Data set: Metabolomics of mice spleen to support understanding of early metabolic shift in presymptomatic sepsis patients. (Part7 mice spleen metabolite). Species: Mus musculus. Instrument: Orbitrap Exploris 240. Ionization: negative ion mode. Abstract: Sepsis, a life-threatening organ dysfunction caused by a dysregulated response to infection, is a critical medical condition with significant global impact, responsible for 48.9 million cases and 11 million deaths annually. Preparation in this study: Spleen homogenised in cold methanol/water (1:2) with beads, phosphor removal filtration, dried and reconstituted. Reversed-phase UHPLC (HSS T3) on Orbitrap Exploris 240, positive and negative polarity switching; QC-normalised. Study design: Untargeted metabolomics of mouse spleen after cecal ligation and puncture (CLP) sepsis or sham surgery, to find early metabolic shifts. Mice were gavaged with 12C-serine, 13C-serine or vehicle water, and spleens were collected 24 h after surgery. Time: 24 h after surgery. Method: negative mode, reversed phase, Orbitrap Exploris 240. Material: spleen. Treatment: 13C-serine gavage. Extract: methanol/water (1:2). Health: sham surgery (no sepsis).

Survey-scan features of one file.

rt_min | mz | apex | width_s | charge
8.94 | 223.901 | 1.1e5 | 7 | -
8.94 | 515.131 | 6.4e4 | 3 | -
8.94 | 171.947 | 5.1e4 | 22 | -
8.96 | 457.099 | 1.2e5 | 6 | -
8.96 | 447.144 | 1.1e5 | 7 | -
8.96 | 219.950 | 9.8e4 | 12 | -
8.97 | 379.156 | 2.8e5 | 7 | 1
8.97 | 525.087 | 9.4e4 | 7 | -
8.97 | 593.074 | 7.1e4 | 6 | -
8.97 | 661.062 | 6.5e4 | 6 | -
8.98 | 396.146 | 9.1e4 | 7 | -
9.01 | 129.867 | 1.6e5 | 30 | -
9.01 | 223.901 | 9.5e4 | 9 | -
9.01 | 515.823 | 5.3e4 | 28 | -
9.04 | 219.951 | 8.3e4 | 16 | -
9.04 | 400.069 | 7.1e4 | 3 | -
9.05 | 408.101 | 1.9e5 | 4 | -
9.05 | 418.130 | 1.5e5 | 3 | -
9.05 | 398.072 | 1.1e5 | 4 | -
9.05 | 102.934 | 6.9e4 | 6 | -
9.05 | 410.098 | 6.3e4 | 3 | -
9.05 | 421.078 | 5.6e4 | 3 | -
9.05 | 293.179 | 5.5e4 | 18 | -
9.05 | 431.107 | 5.0e4 | 3 | -
9.06 | 438.178 | 5.9e4 | 3 | -
9.06 | 421.188 | 5.8e4 | 3 | -
9.06 | 489.174 | 5.1e4 | 3 | -
9.08 | 393.250 | 4.2e5 | 5 | 1
9.08 | 495.115 | 2.7e5 | 4 | 1
9.08 | 514.148 | 1.3e5 | 4 | -
9.08 | 482.138 | 1.3e5 | 5 | -
9.08 | 383.221 | 5.9e4 | 3 | -
9.08 | 434.137 | 5.1e4 | 5 | -
9.08 | 476.104 | 4.9e4 | 3 | -
9.09 | 459.139 | 2.5e5 | 4 | 1
9.09 | 550.126 | 7.4e4 | 4 | -
9.09 | 444.166 | 5.2e4 | 3 | -
9.09 | 593.100 | 4.9e4 | 3 | -
9.10 | 455.188 | 5.2e4 | 8 | -
9.13 | 542.249 | 7.0e4 | 3 | -
9.14 | 443.332 | 1.2e5 | 3 | 1
9.14 | 532.221 | 7.9e4 | 3 | -
9.15 | 223.901 | 1.1e5 | 8 | -
9.18 | 283.856 | 5.4e4 | 22 | -
9.19 | 489.214 | 2.0e5 | 3 | -
9.19 | 557.202 | 1.0e5 | 3 | -
9.19 | 506.205 | 9.6e4 | 4 | -
9.19 | 567.157 | 6.1e4 | 3 | -
9.20 | 185.845 | 1.4e5 | 50 | -
9.20 | 416.150 | 6.0e4 | 5 | -
9.20 | 210.867 | 5.5e4 | 84 | -
9.20 | 406.122 | 5.2e4 | 5 | -
9.21 | 151.884 | 6.5e4 | 83 | -
9.24 | 102.934 | 8.3e4 | 13 | -
9.25 | 510.133 | 8.4e4 | 5 | -
9.26 | 408.101 | 3.8e5 | 4 | 1
9.26 | 421.079 | 1.9e5 | 4 | -
9.26 | 709.991 | 1.7e5 | 4 | -
9.26 | 373.204 | 1.1e5 | 4 | -
9.26 | 480.103 | 1.0e5 | 4 | 1
9.26 | 418.130 | 9.5e4 | 4 | -
9.26 | 699.962 | 9.3e4 | 4 | -
9.26 | 431.108 | 9.1e4 | 3 | -
9.26 | 520.162 | 8.5e4 | 5 | -
9.26 | 434.049 | 8.2e4 | 3 | -
9.26 | 436.046 | 7.2e4 | 3 | -
9.26 | 423.075 | 6.5e4 | 3 | -
9.26 | 564.060 | 5.8e4 | 3 | -
9.26 | 470.074 | 5.8e4 | 4 | -
9.26 | 402.066 | 5.6e4 | 3 | -
9.27 | 126.874 | 4.9e4 | 34 | -
9.30 | 250.145 | 8.0e4 | 3 | -
9.31 | 371.292 | 7.5e4 | 3 | -
9.33 | 219.951 | 1.0e5 | 18 | -
9.33 | 102.933 | 6.6e4 | 11 | -
9.34 | 223.902 | 1.2e5 | 10 | -
9.34 | 104.929 | 5.1e4 | 36 | -
9.35 | 485.279 | 4.2e5 | 4 | 1
9.35 | 426.829 | 4.9e4 | 32 | -
9.39 | 223.901 | 1.1e5 | 4 | -
9.42 | 529.306 | 2.7e5 | 4 | 1
9.42 | 361.167 | 9.0e4 | 3 | -
9.42 | 378.157 | 7.5e4 | 3 | -
9.43 | 492.195 | 1.2e5 | 11 | 1
9.43 | 502.224 | 7.0e4 | 8 | -
9.44 | 101.934 | 2.7e5 | 30 | -
9.44 | 410.162 | 8.8e4 | 7 | -
9.44 | 312.836 | 5.8e4 | 3 | -
9.44 | 175.962 | 5.3e4 | 12 | -
9.44 | 171.947 | 5.0e4 | 22 | -
9.45 | 393.172 | 2.8e5 | 7 | 1
9.45 | 482.166 | 1.4e5 | 11 | 1
9.45 | 461.159 | 1.3e5 | 7 | -
9.45 | 471.115 | 1.2e5 | 7 | -
9.45 | 219.951 | 1.1e5 | 28 | -
9.46 | 223.902 | 1.4e5 | 9 | -
9.46 | 539.102 | 9.7e4 | 5 | -
9.46 | 675.078 | 6.5e4 | 7 | -
9.46 | 505.173 | 6.4e4 | 12 | -
9.46 | 607.090 | 6.2e4 | 7 | -
9.49 | 573.332 | 2.0e5 | 3 | 1
9.49 | 102.934 | 7.9e4 | 20 | -
9.52 | 158.939 | 5.4e4 | 47 | -
9.53 | 216.883 | 7.1e4 | 28 | -
9.54 | 206.855 | 6.2e4 | 38 | -
9.55 | 617.358 | 9.7e4 | 4 | 1
9.57 | 666.060 | 5.8e4 | 12 | -
9.59 | 661.385 | 8.4e4 | 3 | -
9.60 | 705.411 | 5.8e4 | 3 | -
9.60 | 410.162 | 5.4e4 | 4 | -
9.63 | 610.809 | 5.8e4 | 18 | -
9.64 | 223.901 | 1.2e5 | 8 | -
9.64 | 219.845 | 5.3e4 | 54 | -
9.65 | 353.849 | 6.7e4 | 169 | -
9.68 | 397.139 | 5.2e4 | 11 | -
9.79 | 462.878 | 9.4e4 | 128 | -
9.79 | 556.817 | 5.1e4 | 36 | -
9.84 | 200.859 | 1.1e5 | 3 | -
9.86 | 219.951 | 9.5e4 | 7 | -
9.88 | 223.901 | 1.2e5 | 14 | -
9.92 | 219.951 | 9.0e4 | 5 | -
9.94 | 367.907 | 8.7e4 | 53 | -
9.94 | 312.837 | 5.4e4 | 7 | -
9.94 | 182.902 | 4.8e4 | 41 | -
9.96 | 544.818 | 5.0e4 | 93 | -
9.98 | 612.331 | 5.5e4 | 3 | -
9.99 | 606.039 | 3.3e5 | 4 | 1
9.99 | 596.010 | 1.8e5 | 4 | 1
10.00 | 688.752 | 6.0e4 | 203 | -
10.02 | 588.331 | 3.6e5 | 4 | 1
10.02 | 480.811 | 5.5e4 | 80 | -
10.03 | 407.187 | 1.3e5 | 7 | -
10.03 | 223.901 | 1.2e5 | 8 | -
10.03 | 564.332 | 1.1e5 | 4 | 1
10.03 | 475.175 | 5.8e4 | 5 | -
10.03 | 191.932 | 5.0e4 | 19 | -
10.04 | 328.099 | 3.4e5 | 3 | 1
10.04 | 341.076 | 8.4e4 | 4 | -
10.04 | 424.178 | 5.4e4 | 6 | -
10.05 | 390.099 | 6.4e4 | 3 | -
10.05 | 380.070 | 5.4e4 | 3 | -
10.10 | 624.754 | 5.2e4 | 138 | -
10.11 | 123.902 | 2.4e5 | 91 | -
10.11 | 241.914 | 9.4e4 | 7 | -
10.11 | 142.929 | 5.5e4 | 3 | -
10.11 | 174.926 | 5.0e4 | 39 | -
10.12 | 171.879 | 4.9e4 | 201 | -
10.13 | 219.951 | 1.2e5 | 12 | -
10.13 | 102.934 | 8.0e4 | 18 | -
10.13 | 349.867 | 5.1e4 | 74 | -
10.14 | 754.740 | 5.1e4 | 109 | -
10.16 | 223.901 | 1.1e5 | 5 | -
10.22 | 324.835 | 5.8e4 | 246 | -
10.25 | 381.232 | 4.3e5 | 5 | 1
10.27 | 219.951 | 1.3e5 | 24 | -
10.29 | 102.934 | 9.3e4 | 11 | -
10.29 | 380.922 | 4.9e4 | 121 | -
10.31 | 511.829 | 7.0e4 | 101 | -
10.36 | 223.901 | 1.3e5 | 15 | -
10.36 | 102.934 | 8.9e4 | 18 | -
10.36 | 393.894 | 5.0e4 | 272 | -
10.38 | 604.792 | 4.9e4 | 47 | -
10.46 | 425.258 | 2.7e5 | 4 | 1
10.48 | 223.901 | 1.1e5 | 5 | -
10.51 | 223.901 | 1.0e5 | 4 | -
10.55 | 212.921 | 6.0e4 | 49 | -
10.59 | 469.284 | 1.5e5 | 5 | 1
10.60 | 219.951 | 1.1e5 | 11 | -
10.61 | 171.947 | 5.3e4 | 99 | -
10.63 | 223.901 | 1.2e5 | 7 | -
10.67 | 102.934 | 7.1e4 | 5 | -
10.71 | 102.933 | 7.5e4 | 3 | -
10.72 | 513.310 | 1.3e5 | 5 | -
10.73 | 223.901 | 1.2e5 | 12 | -
10.73 | 289.895 | 4.8e4 | 75 | -
10.75 | 219.951 | 1.1e5 | 6 | -
10.78 | 312.837 | 6.4e4 | 6 | -
10.79 | 102.934 | 8.9e4 | 8 | -
10.79 | 175.962 | 5.9e4 | 20 | -
10.80 | 321.211 | 8.7e4 | 5 | -
10.83 | 219.951 | 1.2e5 | 40 | -
10.84 | 557.337 | 7.1e4 | 5 | -
10.91 | 212.921 | 5.0e4 | 9 | -
10.92 | 223.901 | 1.2e5 | 9 | -
10.93 | 174.926 | 5.6e4 | 28 | -
11.04 | 223.901 | 1.0e5 | 5 | -
11.09 | 146.884 | 5.5e4 | 211 | -
11.09 | 201.867 | 5.3e4 | 26 | -
11.09 | 284.878 | 5.3e4 | 45 | -
11.11 | 200.859 | 9.2e4 | 3 | -
11.11 | 285.853 | 4.8e4 | 20 | -
11.13 | 223.901 | 1.4e5 | 15 | -
11.26 | 312.836 | 5.0e4 | 7 | -
11.28 | 342.854 | 5.2e4 | 74 | -
11.30 | 175.961 | 7.7e4 | 10 | -
11.32 | 349.867 | 5.2e4 | 11 | -
11.47 | 219.951 | 1.1e5 | 7 | -
11.56 | 294.954 | 5.0e4 | 130 | -
11.57 | 480.811 | 5.8e4 | 49 | -
11.59 | 458.862 | 5.0e4 | 76 | -
11.60 | 223.902 | 1.5e5 | 46 | -
11.61 | 183.856 | 9.6e4 | 4 | -
11.63 | 175.962 | 6.8e4 | 33 | -
11.67 | 380.922 | 5.2e4 | 75 | -
11.67 | 132.923 | 5.1e4 | 142 | -
11.68 | 219.951 | 1.1e5 | 32 | -
11.71 | 673.742 | 5.2e4 | 117 | -
11.74 | 680.058 | 1.2e5 | 5 | 1
11.74 | 670.029 | 7.1e4 | 5 | 1
11.78 | 598.855 | 5.5e4 | 22 | -
11.78 | 191.932 | 5.1e4 | 43 | -
11.80 | 102.934 | 8.7e4 | 93 | -
11.88 | 673.742 | 5.0e4 | 68 | -
12.03 | 356.130 | 5.1e4 | 4 | -
12.06 | 219.951 | 1.2e5 | 5 | -
12.07 | 511.830 | 7.0e4 | 24 | -
12.07 | 212.921 | 6.4e4 | 52 | -
12.08 | 327.831 | 5.1e4 | 97 | -
12.10 | 201.867 | 6.0e4 | 9 | -
12.12 | 219.951 | 1.1e5 | 3 | -
12.12 | 158.939 | 5.5e4 | 24 | -
12.12 | 496.790 | 4.9e4 | 54 | -
12.14 | 209.923 | 8.3e4 | 14 | -
12.17 | 175.961 | 5.3e4 | 7 | -
12.18 | 223.902 | 1.3e5 | 15 | -
12.19 | 160.893 | 5.4e4 | 211 | -
12.20 | 219.951 | 1.0e5 | 7 | -
12.21 | 754.740 | 5.4e4 | 174 | -
12.22 | 191.932 | 5.3e4 | 23 | -
12.27 | 200.859 | 1.1e5 | 3 | -
12.29 | 219.951 | 9.8e4 | 5 | -
12.29 | 151.884 | 5.7e4 | 108 | -
12.40 | 454.135 | 5.9e4 | 7 | -
12.41 | 474.193 | 8.4e4 | 7 | -
12.42 | 464.164 | 1.1e5 | 7 | -
12.43 | 201.867 | 6.0e4 | 5 | -
12.43 | 285.853 | 5.1e4 | 7 | -
12.45 | 312.837 | 6.1e4 | 5 | -
12.46 | 223.902 | 1.2e5 | 12 | -
12.48 | 102.934 | 7.3e4 | 9 | -
12.48 | 210.867 | 5.2e4 | 52 | -
12.50 | 219.951 | 1.3e5 | 35 | -
12.57 | 263.866 | 5.7e4 | 144 | -
12.61 | 200.859 | 1.5e5 | 5 | -
12.61 | 259.872 | 5.0e4 | 11 | -
12.62 | 222.950 | 1.1e5 | 126 | -
12.65 | 162.934 | 5.0e4 | 116 | -
12.68 | 87.925 | 5.2e4 | 205 | -
12.77 | 223.902 | 1.4e5 | 20 | -
12.77 | 241.914 | 9.9e4 | 3 | -
12.77 | 271.874 | 5.3e4 | 9 | -
12.79 | 175.962 | 6.1e4 | 49 | -
12.86 | 353.849 | 6.1e4 | 42 | -
12.92 | 219.951 | 1.2e5 | 14 | -
12.93 | 223.901 | 1.3e5 | 16 | -
12.93 | 199.851 | 5.1e4 | 7 | -
12.99 | 526.137 | 7.3e4 | 6 | -
13.00 | 766.054 | 1.4e5 | 7 | 1
13.00 | 756.025 | 7.2e4 | 5 | -
13.00 | 492.109 | 5.1e4 | 6 | -
13.01 | 474.193 | 2.2e5 | 7 | 1
13.01 | 477.141 | 2.0e5 | 6 | 1
13.01 | 487.170 | 1.1e5 | 6 | 1
13.01 | 536.166 | 9.7e4 | 7 | 1
13.01 | 429.266 | 7.1e4 | 7 | -
13.01 | 458.129 | 5.9e4 | 5 | -
13.01 | 517.241 | 5.0e4 | 6 | -
13.01 | 490.111 | 5.0e4 | 5 | -
13.01 | 542.180 | 5.0e4 | 7 | -
13.03 | 620.123 | 5.4e4 | 5 | -
13.03 | 532.152 | 5.1e4 | 6 | -
13.05 | 102.934 | 8.1e4 | 31 | -
13.16 | 219.951 | 1.1e5 | 6 | -
13.21 | 175.962 | 5.9e4 | 28 | -
13.27 | 124.891 | 5.3e4 | 62 | -
13.28 | 462.878 | 7.4e4 | 23 | -
13.29 | 339.807 | 5.7e4 | 24 | -
13.35 | 219.951 | 1.3e5 | 12 | -
13.37 | 209.919 | 5.0e4 | 5 | -
13.38 | 102.934 | 8.6e4 | 24 | -
13.41 | 219.951 | 1.2e5 | 12 | -
13.44 | 393.894 | 4.9e4 | 73 | -
13.45 | 305.861 | 5.1e4 | 79 | -
13.45 | 349.867 | 4.8e4 | 23 | -
13.51 | 102.934 | 8.5e4 | 44 | -
13.53 | 191.932 | 5.5e4 | 26 | -
13.57 | 223.901 | 1.3e5 | 41 | -
13.57 | 285.853 | 5.0e4 | 62 | -
13.61 | 219.951 | 1.2e5 | 8 | -
13.61 | 312.837 | 6.6e4 | 28 | -
13.66 | 304.915 | 5.5e4 | 24 | -
13.68 | 462.878 | 7.9e4 | 18 | -
13.70 | 175.962 | 5.5e4 | 13 | -
13.74 | 219.951 | 1.1e5 | 7 | -
13.77 | 390.873 | 4.9e4 | 49 | -
13.81 | 223.902 | 1.4e5 | 51 | -
13.84 | 484.834 | 6.4e4 | 61 | -
13.86 | 557.871 | 4.8e4 | 21 | -
13.87 | 123.902 | 2.7e5 | 226 | -
13.91 | 219.951 | 1.3e5 | 20 | -
13.94 | 142.929 | 6.5e4 | 14 | -
13.95 | 496.790 | 5.1e4 | 130 | -
14.06 | 231.871 | 4.9e4 | 124 | -
14.10 | 235.827 | 5.0e4 | 16 | -
14.11 | 312.836 | 6.7e4 | 4 | -
14.11 | 201.867 | 5.8e4 | 3 | -
14.11 | 199.851 | 5.0e4 | 18 | -
14.18 | 219.951 | 1.2e5 | 3 | -
14.19 | 102.934 | 7.5e4 | 11 | -
14.20 | 747.692 | 5.5e4 | 112 | -
14.28 | 165.894 | 6.6e4 | 5 | -
14.28 | 142.929 | 6.2e4 | 24 | -
14.28 | 225.799 | 5.6e4 | 11 | -
14.32 | 219.951 | 1.2e5 | 11 | -
14.34 | 289.895 | 5.0e4 | 51 | -
14.38 | 452.181 | 5.0e4 | 16 | -
14.39 | 464.164 | 2.1e5 | 14 | 1
14.39 | 444.106 | 6.8e4 | 16 | -
14.39 | 265.148 | 5.4e4 | 82 | -
14.39 | 410.198 | 5.3e4 | 10 | -
14.41 | 450.184 | 1.3e5 | 14 | -
14.41 | 445.239 | 6.4e4 | 14 | -
14.42 | 454.135 | 1.8e5 | 14 | -
14.42 | 456.132 | 9.1e4 | 16 | -
14.42 | 475.196 | 8.8e4 | 14 | -
14.42 | 473.191 | 7.6e4 | 14 | -
14.42 | 487.170 | 7.5e4 | 15 | -
14.43 | 219.951 | 1.4e5 | 12 | -
14.43 | 466.161 | 7.4e4 | 11 | -
14.44 | 425.170 | 2.8e5 | 9 | 1
14.44 | 383.190 | 2.1e5 | 8 | 1
14.44 | 200.859 | 1.9e5 | 3 | -
14.44 | 402.164 | 1.8e5 | 9 | -
14.44 | 470.198 | 8.4e4 | 9 | -
14.44 | 712.459 | 6.3e4 | 10 | -
14.44 | 114.949 | 6.2e4 | 13 | -
14.44 | 404.160 | 6.0e4 | 7 | -
14.44 | 199.851 | 6.0e4 | 5 | -
14.44 | 131.944 | 5.8e4 | 26 | -
14.44 | 385.163 | 5.6e4 | 17 | -
14.44 | 136.892 | 5.4e4 | 31 | -
14.44 | 165.894 | 5.1e4 | 8 | -
14.45 | 474.193 | 3.7e5 | 12 | -
14.45 | 129.867 | 1.8e5 | 335 | -
14.45 | 575.125 | 5.4e4 | 15 | -
14.46 | 460.213 | 2.0e5 | 12 | 1
14.46 | 440.156 | 6.9e4 | 13 | -
14.46 | 633.167 | 6.0e4 | 15 | -
14.49 | 446.103 | 5.5e4 | 16 | -
14.57 | 187.889 | 5.6e4 | 31 | -
14.58 | 209.923 | 8.4e4 | 22 | -
14.63 | 219.951 | 1.1e5 | 15 | -
14.64 | 223.902 | 1.5e5 | 15 | -
14.70 | 462.878 | 7.5e4 | 6 | -
14.93 | 165.894 | 5.0e4 | 7 | -
14.95 | 212.911 | 1.3e5 | 8 | -
14.95 | 176.875 | 5.4e4 | 4 | -
